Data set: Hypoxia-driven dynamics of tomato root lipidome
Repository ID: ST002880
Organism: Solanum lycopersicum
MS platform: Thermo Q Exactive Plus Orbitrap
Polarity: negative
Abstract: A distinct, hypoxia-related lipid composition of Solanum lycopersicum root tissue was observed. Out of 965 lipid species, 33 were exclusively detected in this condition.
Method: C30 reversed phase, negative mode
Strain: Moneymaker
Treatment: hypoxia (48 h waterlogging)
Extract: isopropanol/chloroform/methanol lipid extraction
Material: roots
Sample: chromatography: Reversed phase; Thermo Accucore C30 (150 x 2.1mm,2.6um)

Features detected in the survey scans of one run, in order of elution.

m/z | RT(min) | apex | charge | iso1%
117.9349 | 12.62 | 3.9e5 | - | -
226.9780 | 12.62 | 2.8e5 | - | -
113.9248 | 12.62 | 2.5e5 | - | -
786.5735 | 12.62 | 1.0e5 | 1 | 46
114.9884 | 12.62 | 9.3e4 | - | -
221.8783 | 12.62 | 7.1e4 | - | -
684.4691 | 12.62 | 6.7e4 | - | -
781.5477 | 12.62 | 6.7e4 | 1 | 61
765.5266 | 12.62 | 6.5e4 | 1 | 29
157.0495 | 12.62 | 6.3e4 | - | -
131.9143 | 12.63 | 1.1e5 | - | -
158.9897 | 12.63 | 9.0e4 | - | -
200.8581 | 12.65 | 1.0e5 | - | -
112.9893 | 12.66 | 1.2e5 | - | -
134.8934 | 12.67 | 1.9e5 | - | -
160.9173 | 12.67 | 9.1e4 | - | -
134.9205 | 12.68 | 5.9e4 | - | -
772.5135 | 12.69 | 3.8e5 | 1 | 40
133.9223 | 12.69 | 2.3e5 | - | -
121.0281 | 12.69 | 1.5e5 | - | -
739.5404 | 12.69 | 1.3e5 | - | -
259.9006 | 12.69 | 6.6e4 | - | -
136.8904 | 12.69 | 6.6e4 | - | -
156.9799 | 12.70 | 4.3e5 | - | -
258.9007 | 12.70 | 2.8e5 | - | -
113.0234 | 12.70 | 1.7e5 | - | -
764.5232 | 12.70 | 1.2e5 | - | -
219.8781 | 12.70 | 1.1e5 | - | -
130.9277 | 12.70 | 1.1e5 | - | -
103.0386 | 12.71 | 1.1e5 | - | -
112.9458 | 12.72 | 1.4e5 | - | -
114.9327 | 12.72 | 1.4e5 | - | -
224.8798 | 12.72 | 6.5e4 | - | -
213.9101 | 12.72 | 6.1e4 | - | -
113.9875 | 12.73 | 4.7e5 | - | -
145.9224 | 12.73 | 4.5e5 | - | -
117.9273 | 12.73 | 3.4e5 | 1 | 10
113.9248 | 12.73 | 2.5e5 | - | -
784.5137 | 12.73 | 2.5e5 | 1 | 44
142.9278 | 12.73 | 2.2e5 | - | -
793.5143 | 12.73 | 1.9e5 | 1 | 43
117.9177 | 12.73 | 1.7e5 | - | -
222.8777 | 12.73 | 1.7e5 | - | -
112.9882 | 12.73 | 1.6e5 | - | -
683.4658 | 12.73 | 1.4e5 | - | -
145.9300 | 12.73 | 1.3e5 | - | -
138.0184 | 12.73 | 1.1e5 | - | -
709.3991 | 12.73 | 7.1e4 | - | -
189.9203 | 12.74 | 3.1e5 | - | -
101.9323 | 12.74 | 1.6e5 | - | -
112.9803 | 12.74 | 1.3e5 | - | -
112.9808 | 12.74 | 1.2e5 | - | -
100.9245 | 12.74 | 1.1e5 | - | -
216.8790 | 12.74 | 9.8e4 | - | -
194.0815 | 12.74 | 7.6e4 | - | -
774.5728 | 12.78 | 6.5e4 | 1 | 54
764.5456 | 12.78 | 1.5e5 | 1 | 54
248.9602 | 12.78 | 9.3e4 | - | -
742.5340 | 12.84 | 7.2e4 | - | -
100.9321 | 12.85 | 3.5e5 | - | -
756.5183 | 12.99 | 7.6e4 | - | -
113.0233 | 13.00 | 6.4e4 | - | -
733.5032 | 13.01 | 6.4e4 | 1 | 60
891.5447 | 13.05 | 1.4e5 | 1 | 51
689.4953 | 13.06 | 1.6e5 | 1 | 24
767.5310 | 13.06 | 6.9e4 | - | -
688.4922 | 13.09 | 4.6e5 | - | -
100.9321 | 13.10 | 3.9e5 | - | -
149.9357 | 13.10 | 3.0e5 | - | -
113.0230 | 13.10 | 8.5e4 | - | -
797.5421 | 13.10 | 6.9e4 | 1 | 54
113.9875 | 13.13 | 2.4e5 | - | -
117.9349 | 13.13 | 1.3e5 | - | -
788.5357 | 13.14 | 1.2e5 | 1 | 22
787.5326 | 13.16 | 3.9e5 | - | -
112.9802 | 13.16 | 8.1e4 | - | -
113.0235 | 13.17 | 8.6e4 | - | -
112.9807 | 13.17 | 7.1e4 | - | -
791.5642 | 13.18 | 1.3e5 | 1 | 34
116.9194 | 13.20 | 2.0e5 | - | -
146.9224 | 13.20 | 1.1e5 | - | -
529.5305 | 13.20 | 8.6e4 | - | -
582.5104 | 13.20 | 6.0e4 | - | -
100.9321 | 13.20 | 3.5e5 | - | -
790.5606 | 13.20 | 3.2e5 | - | -
397.3685 | 13.20 | 2.3e5 | 1 | 36
113.0226 | 13.20 | 1.0e5 | - | -
112.9445 | 13.20 | 6.7e4 | - | -
113.9875 | 13.23 | 2.7e5 | - | -
112.9808 | 13.23 | 9.6e4 | - | -
112.9800 | 13.24 | 1.2e5 | - | -
145.0494 | 13.25 | 2.0e5 | - | -
642.5198 | 13.25 | 1.7e5 | - | -
592.5286 | 13.25 | 1.4e5 | 1 | 42
565.5096 | 13.25 | 1.0e5 | 1 | 46
600.5210 | 13.25 | 7.4e4 | 1 | 39
117.9349 | 13.25 | 1.5e5 | - | -
987.6260 | 13.26 | 2.2e5 | 1 | 60
113.0232 | 13.28 | 1.3e5 | - | -
786.5737 | 13.29 | 1.0e5 | 1 | 50
717.4715 | 13.31 | 1.8e5 | 1 | 45
112.9874 | 13.31 | 8.8e4 | - | -
114.9884 | 13.31 | 7.8e4 | - | -
116.9194 | 13.32 | 3.4e5 | - | -
149.9357 | 13.32 | 2.9e5 | - | -
117.9349 | 13.32 | 2.1e5 | - | -
113.9248 | 13.32 | 1.5e5 | - | -
121.0281 | 13.32 | 1.5e5 | - | -
226.9780 | 13.32 | 1.4e5 | - | -
112.9882 | 13.32 | 1.2e5 | - | -
112.9803 | 13.32 | 1.2e5 | - | -
142.9277 | 13.32 | 1.1e5 | - | -
580.4945 | 13.32 | 9.9e4 | 1 | 44
112.9808 | 13.32 | 9.8e4 | - | -
158.9897 | 13.32 | 6.8e4 | - | -
212.9102 | 13.33 | 2.0e5 | - | -
697.4815 | 13.33 | 1.1e5 | 1 | 48
112.9457 | 13.33 | 1.0e5 | - | -
138.0184 | 13.33 | 9.8e4 | 1 | 10
812.5449 | 13.33 | 8.5e4 | 1 | 47
130.9277 | 13.33 | 6.4e4 | - | -
145.9300 | 13.33 | 5.9e4 | - | -
146.9223 | 13.37 | 9.3e4 | - | -
113.0225 | 13.38 | 9.9e4 | - | -
113.0231 | 13.40 | 9.0e4 | - | -
220.8769 | 13.42 | 1.1e5 | - | -
216.8790 | 13.42 | 9.2e4 | - | -
133.9223 | 13.44 | 1.3e5 | - | -
807.5296 | 13.44 | 9.3e4 | 1 | 54
222.8776 | 13.45 | 1.6e5 | - | -
219.8780 | 13.45 | 1.1e5 | - | -
146.9224 | 13.45 | 1.0e5 | - | -
863.4371 | 13.45 | 8.0e4 | - | -
221.8782 | 13.45 | 6.6e4 | - | -
134.8933 | 13.49 | 1.4e5 | - | -
854.5920 | 13.49 | 1.1e5 | 1 | 59
662.5004 | 13.49 | 8.4e4 | - | -
714.5608 | 13.51 | 6.8e4 | - | -
218.8773 | 13.51 | 6.4e4 | - | -
103.0386 | 13.53 | 1.1e5 | - | -
224.8797 | 13.56 | 6.3e4 | - | -
117.9349 | 13.57 | 1.9e5 | - | -
814.4335 | 13.57 | 1.1e5 | 1 | 56
146.9224 | 13.57 | 9.8e4 | - | -
146.9223 | 13.59 | 8.4e4 | - | -
100.9321 | 13.60 | 4.6e5 | - | -
112.9804 | 13.60 | 7.0e4 | - | -
748.5214 | 13.65 | 2.5e5 | - | -
112.9457 | 13.66 | 8.2e4 | - | -
112.9801 | 13.67 | 9.0e4 | - | -
149.9357 | 13.68 | 2.8e5 | - | -
749.5247 | 13.68 | 7.3e4 | 1 | 22
113.0229 | 13.69 | 1.0e5 | - | -
702.5080 | 13.71 | 1.1e5 | 1 | 43
112.9803 | 13.71 | 8.5e4 | - | -
117.9349 | 13.72 | 1.1e5 | - | -
113.0237 | 13.73 | 7.1e4 | - | -
862.5531 | 13.78 | 1.7e5 | 1 | 31
113.0226 | 13.80 | 1.0e5 | - | -
861.5497 | 13.81 | 3.4e5 | - | -
975.6259 | 13.81 | 3.0e5 | 1 | 59
134.8933 | 13.81 | 1.3e5 | - | -
830.5827 | 13.81 | 8.1e4 | - | -
116.9198 | 13.84 | 3.0e5 | - | -
800.5448 | 13.84 | 1.2e5 | 1 | 49
134.8934 | 13.86 | 2.4e5 | - | -
987.6260 | 13.86 | 1.1e5 | 1 | 61
136.8904 | 13.86 | 8.7e4 | - | -
116.9195 | 13.88 | 4.1e5 | - | -
113.9248 | 13.88 | 1.6e5 | - | -
113.0232 | 13.88 | 1.3e5 | - | -
112.9802 | 13.88 | 1.1e5 | - | -
248.9602 | 13.88 | 8.0e4 | - | -
843.5950 | 13.89 | 4.1e5 | - | -
100.9245 | 13.89 | 7.2e4 | - | -
844.5979 | 13.92 | 1.2e5 | 1 | 22
849.5498 | 13.94 | 3.1e5 | 1 | 48
146.9224 | 13.94 | 1.1e5 | - | -
113.9248 | 13.95 | 1.8e5 | - | -
113.0227 | 13.95 | 1.7e5 | - | -
113.9875 | 13.98 | 4.6e5 | - | -
145.0494 | 13.98 | 1.9e5 | - | -
112.9802 | 13.98 | 1.5e5 | - | -
116.9195 | 13.99 | 4.3e5 | - | -
149.9357 | 13.99 | 3.2e5 | - | -
443.3530 | 13.99 | 2.5e5 | 1 | 32
113.9248 | 13.99 | 1.7e5 | - | -
146.9221 | 13.99 | 1.1e5 | - | -
708.5457 | 13.99 | 1.1e5 | - | -
837.5736 | 13.99 | 1.0e5 | 1 | 38
158.9896 | 13.99 | 7.7e4 | - | -
767.5426 | 14.00 | 1.6e5 | 1 | 30
786.5291 | 14.03 | 3.9e5 | 1 | 49
766.5393 | 14.03 | 3.5e5 | - | -
112.9804 | 14.03 | 1.6e5 | - | -
112.9461 | 14.03 | 1.4e5 | - | -
113.0229 | 14.06 | 1.9e5 | - | -
226.9780 | 14.07 | 3.3e5 | - | -
117.9349 | 14.07 | 3.2e5 | - | -
158.9897 | 14.07 | 8.6e4 | - | -
685.4814 | 14.08 | 2.2e5 | 1 | 49
113.9248 | 14.08 | 2.1e5 | - | -
799.5577 | 14.08 | 7.0e4 | 1 | 50
213.9101 | 14.09 | 6.5e4 | - | -
142.9278 | 14.09 | 1.7e5 | - | -
258.9007 | 14.09 | 1.6e5 | - | -
112.9449 | 14.09 | 1.4e5 | - | -
145.9301 | 14.09 | 9.3e4 | - | -
200.8581 | 14.09 | 6.2e4 | - | -
160.9727 | 14.10 | 2.0e5 | 1 | 4
160.9782 | 14.10 | 6.8e4 | - | -
112.9806 | 14.13 | 1.6e5 | - | -
112.9462 | 14.14 | 9.9e4 | - | -
447.3844 | 14.18 | 6.8e4 | 1 | 29
113.0230 | 14.21 | 1.3e5 | - | -
146.9222 | 14.22 | 9.6e4 | - | -
149.9357 | 14.25 | 3.1e5 | 1 | 3
134.8937 | 14.26 | 1.9e5 | - | -
112.9803 | 14.26 | 1.1e5 | - | -
146.9222 | 14.26 | 1.0e5 | - | -
951.5132 | 14.29 | 7.4e4 | 1 | 78
954.6594 | 14.31 | 1.5e5 | 1 | 86
779.5643 | 14.31 | 6.2e4 | - | -
567.3821 | 14.34 | 2.0e5 | 1 | 33
773.5340 | 14.34 | 1.5e5 | 1 | 44
778.5605 | 14.34 | 1.4e5 | - | -
113.0226 | 14.34 | 1.4e5 | - | -
702.5082 | 14.34 | 4.1e5 | 1 | 43
112.9459 | 14.35 | 1.2e5 | - | -
766.5395 | 14.35 | 6.4e4 | 1 | 54
113.9248 | 14.37 | 1.6e5 | - | -
113.9875 | 14.38 | 4.2e5 | - | -
226.9780 | 14.39 | 1.7e5 | - | -
158.9897 | 14.39 | 9.7e4 | - | -
112.9802 | 14.40 | 1.3e5 | - | -
113.0232 | 14.42 | 1.6e5 | - | -
799.5580 | 14.43 | 4.2e5 | 1 | 48
754.5394 | 14.43 | 3.2e5 | 1 | 47
411.3844 | 14.46 | 3.8e5 | 1 | 32
761.5341 | 14.47 | 2.1e5 | 1 | 44
867.5454 | 14.47 | 7.6e4 | 1 | 50
523.3558 | 14.48 | 5.9e4 | 1 | 41
113.0227 | 14.49 | 1.5e5 | - | -
149.9357 | 14.50 | 2.9e5 | - | -
842.5918 | 14.50 | 2.3e5 | 1 | 45
146.9224 | 14.50 | 1.1e5 | - | -
431.3530 | 14.50 | 6.9e4 | 1 | 36
601.3434 | 14.52 | 1.8e5 | - | -
112.9803 | 14.52 | 1.4e5 | - | -
603.3402 | 14.53 | 1.1e5 | 1 | 42
807.5858 | 14.54 | 1.0e5 | - | -
602.3468 | 14.54 | 7.7e4 | - | -
963.6263 | 14.63 | 3.0e5 | 1 | 58
893.5610 | 14.63 | 7.9e4 | 1 | 56
825.5737 | 14.63 | 3.2e5 | 1 | 47
146.9223 | 14.63 | 8.8e4 | - | -
113.9248 | 14.65 | 1.6e5 | - | -
112.9803 | 14.65 | 1.6e5 | - | -
788.5470 | 14.65 | 7.0e4 | - | -
787.5513 | 14.65 | 6.1e4 | - | -
149.9357 | 14.66 | 3.1e5 | 1 | 3
112.9449 | 14.66 | 1.4e5 | - | -
113.0221 | 14.66 | 9.0e4 | - | -
180.9723 | 14.66 | 6.0e4 | - | -
146.9221 | 14.68 | 9.5e4 | - | -
248.9603 | 14.72 | 2.5e5 | - | -
146.9221 | 14.72 | 1.0e5 | - | -
293.1760 | 14.73 | 4.3e5 | 1 | 21
131.0337 | 14.73 | 3.5e5 | 1 | 4
159.0652 | 14.73 | 3.2e5 | 1 | 7
117.0179 | 14.73 | 2.4e5 | - | -
128.0340 | 14.73 | 1.7e5 | - | -
112.9803 | 14.73 | 1.7e5 | - | -
145.0859 | 14.73 | 1.5e5 | - | -
279.0721 | 14.73 | 1.4e5 | 1 | 8
103.0386 | 14.73 | 1.4e5 | - | -
131.0701 | 14.73 | 1.4e5 | - | -
129.0180 | 14.73 | 1.1e5 | - | -
185.0811 | 14.73 | 9.5e4 | 1 | 8
117.0544 | 14.73 | 8.8e4 | - | -
201.1126 | 14.73 | 7.3e4 | - | -
116.0339 | 14.73 | 7.0e4 | - | -
112.9976 | 14.73 | 5.9e4 | - | -
117.9350 | 14.75 | 2.3e5 | - | -
112.9457 | 14.75 | 1.5e5 | - | -
479.3741 | 14.76 | 1.1e5 | - | -
121.0281 | 14.79 | 1.4e5 | - | -
113.0229 | 14.79 | 1.8e5 | - | -
112.9802 | 14.80 | 1.7e5 | - | -
158.9898 | 14.81 | 1.0e5 | - | -
989.6420 | 14.82 | 2.2e5 | 1 | 58
112.9808 | 14.82 | 1.3e5 | - | -
112.9892 | 14.85 | 1.4e5 | - | -
593.3516 | 14.87 | 1.9e5 | 1 | 41
113.0231 | 14.88 | 2.1e5 | - | -
690.5081 | 14.88 | 1.2e5 | 1 | 43
812.5451 | 14.89 | 3.1e5 | 1 | 52
112.9801 | 14.89 | 1.8e5 | - | -
117.9349 | 14.92 | 4.4e5 | - | -
113.9248 | 14.92 | 2.8e5 | - | -
130.9277 | 14.92 | 1.1e5 | - | -
142.9278 | 14.92 | 2.4e5 | - | -
133.9223 | 14.92 | 2.4e5 | 1 | 12
134.8933 | 14.92 | 1.5e5 | - | -
113.0223 | 14.92 | 1.3e5 | - | -
200.8582 | 14.92 | 1.1e5 | - | -
160.9173 | 14.92 | 1.1e5 | - | -
224.8798 | 14.92 | 9.4e4 | - | -
259.9005 | 14.92 | 7.5e4 | - | -
303.8984 | 14.92 | 6.5e4 | - | -
113.9875 | 14.93 | 4.9e5 | - | -
156.9799 | 14.93 | 3.7e5 | 1 | 4
189.9203 | 14.93 | 3.4e5 | - | -
258.9007 | 14.93 | 2.8e5 | - | -
222.8777 | 14.93 | 2.2e5 | - | -
114.9327 | 14.93 | 1.6e5 | - | -
220.8770 | 14.93 | 1.5e5 | - | -
216.8791 | 14.93 | 1.3e5 | - | -
145.9301 | 14.93 | 1.2e5 | - | -
213.9101 | 14.93 | 8.8e4 | - | -
190.8875 | 14.93 | 6.6e4 | - | -
134.9205 | 14.93 | 6.6e4 | - | -
162.8924 | 14.93 | 6.5e4 | - | -
160.9344 | 14.93 | 6.0e4 | - | -
101.9323 | 14.94 | 1.6e5 | 1 | 8
749.5340 | 14.94 | 1.4e5 | 1 | 45
131.9143 | 14.94 | 1.1e5 | 1 | 18
218.8774 | 14.94 | 7.8e4 | - | -
112.9808 | 14.97 | 1.6e5 | - | -
770.5710 | 14.97 | 1.2e5 | 1 | 41
112.9448 | 15.01 | 1.6e5 | - | -
828.5767 | 15.01 | 6.1e4 | - | -
792.5763 | 15.04 | 2.0e5 | 1 | 46
113.0238 | 15.04 | 1.4e5 | - | -
113.9248 | 15.04 | 1.2e5 | - | -
754.5393 | 15.05 | 1.5e5 | 1 | 56
756.5543 | 15.07 | 9.0e4 | - | -
113.0228 | 15.08 | 1.6e5 | - | -
744.5462 | 15.09 | 1.1e5 | - | -
857.6110 | 15.15 | 9.1e4 | 1 | 37
113.0231 | 15.18 | 1.5e5 | - | -
856.6074 | 15.19 | 1.8e5 | - | -
112.9804 | 15.19 | 1.2e5 | - | -
989.6419 | 15.20 | 3.0e5 | 1 | 64
813.5753 | 15.20 | 9.5e4 | - | -
652.5136 | 15.20 | 2.3e5 | 1 | 39
584.5260 | 15.20 | 2.2e5 | 1 | 38
113.0228 | 15.20 | 1.5e5 | - | -
112.9803 | 15.20 | 1.2e5 | - | -
814.5619 | 15.20 | 6.7e4 | 1 | 44
112.9804 | 15.28 | 1.2e5 | - | -
113.0228 | 15.28 | 1.6e5 | - | -
146.9224 | 15.28 | 1.2e5 | - | -
117.9350 | 15.31 | 2.7e5 | - | -
112.9800 | 15.31 | 1.4e5 | - | -
148.9177 | 15.31 | 6.5e4 | - | -
180.9722 | 15.32 | 8.1e4 | - | -
863.5655 | 15.35 | 1.0e5 | 1 | 51
623.5044 | 15.35 | 8.0e4 | - | -
248.9602 | 15.36 | 4.7e5 | 1 | 5
113.9248 | 15.36 | 2.0e5 | - | -
977.6421 | 15.36 | 8.0e4 | 1 | 55
661.5055 | 15.36 | 8.0e4 | 1 | 39
197.9624 | 15.42 | 8.0e4 | - | -
149.9357 | 15.43 | 3.3e5 | - | -
134.8934 | 15.43 | 3.0e5 | - | -
133.9223 | 15.43 | 2.3e5 | - | -
342.8550 | 15.43 | 1.0e5 | - | -
261.9141 | 15.43 | 9.6e4 | - | -
341.8573 | 15.43 | 9.1e4 | - | -
294.9502 | 15.43 | 8.2e4 | - | -
146.9222 | 15.43 | 1.1e5 | - | -
113.9248 | 15.44 | 2.6e5 | - | -
112.9460 | 15.44 | 1.3e5 | - | -
112.9800 | 15.46 | 1.4e5 | - | -
100.9245 | 15.46 | 1.2e5 | - | -
258.9007 | 15.47 | 4.5e5 | - | -
117.9177 | 15.47 | 1.7e5 | - | -
134.8934 | 15.48 | 3.3e5 | - | -
200.8582 | 15.48 | 1.8e5 | - | -
259.9006 | 15.48 | 1.1e5 | - | -
699.4972 | 15.48 | 8.0e4 | - | -
117.9349 | 15.49 | 4.0e5 | - | -
112.9448 | 15.49 | 1.5e5 | - | -
112.9802 | 15.51 | 1.6e5 | - | -
844.6074 | 15.53 | 2.8e5 | 1 | 51
226.9780 | 15.54 | 4.6e5 | 1 | 5
113.0228 | 15.54 | 1.7e5 | - | -
814.6062 | 15.54 | 7.6e4 | 1 | 63
475.3791 | 15.55 | 1.2e5 | - | -
158.9897 | 15.56 | 9.4e4 | - | -
113.9248 | 15.57 | 2.1e5 | - | -
112.9461 | 15.57 | 1.4e5 | - | -
749.5339 | 15.65 | 1.7e5 | 1 | 48
112.9461 | 15.65 | 1.2e5 | - | -
738.5072 | 15.65 | 1.2e5 | 1 | 46
113.9248 | 15.66 | 2.0e5 | - | -
112.9805 | 15.66 | 1.6e5 | - | -
642.5467 | 15.67 | 1.1e5 | 1 | 53
112.9449 | 15.68 | 1.4e5 | - | -
